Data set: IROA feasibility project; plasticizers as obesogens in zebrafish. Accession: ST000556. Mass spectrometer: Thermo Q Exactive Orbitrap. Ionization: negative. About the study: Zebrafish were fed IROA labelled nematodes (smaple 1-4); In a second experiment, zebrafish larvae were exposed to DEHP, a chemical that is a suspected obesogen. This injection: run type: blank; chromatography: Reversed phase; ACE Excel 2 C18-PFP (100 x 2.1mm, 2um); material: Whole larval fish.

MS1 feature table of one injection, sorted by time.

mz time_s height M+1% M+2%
536.072 684 1.8e4 - -
289.069 685 2.6e4 - -
164.835 685 1.8e4 - -
462.069 685 4.8e4 - -
324.078 685 1.2e5 - -
348.166 685 4.5e4 - -
609.194 685 3.2e4 - -
619.221 685 1.0e5 36 -
160.842 685 6.0e4 - -
162.839 685 5.5e4 - -
384.082 685 5.5e4 - -
389.997 685 5.4e4 - -
554.245 685 4.4e4 - -
103.055 685 1.8e4 - -
189.782 685 1.5e5 - -
349.102 685 1.4e5 - -
613.207 685 8.0e4 - -
118.066 685 6.9e4 - -
92.058 685 5.6e4 - -
80.974 685 4.7e4 - -
362.101 686 1.9e5 11 -
263.671 686 7.9e4 - -
310.128 686 6.5e4 - -
92.007 686 1.1e5 - -
832.333 686 1.0e5 56 -
98.995 686 6.3e4 - -
146.061 686 3.0e4 - -
164.072 686 2.6e4 - -
85.004 686 1.5e5 - -
334.116 686 8.5e4 - -
190.983 686 3.0e4 - -
263.684 687 3.5e4 - -
877.355 687 1.4e5 65 -
287.185 687 4.8e4 - -
916.371 687 1.2e5 58 -
315.180 687 1.8e5 - -
100.003 687 8.4e4 - -
652.220 687 4.2e4 - -
215.010 687 5.3e4 - -
130.065 688 1.0e5 - -
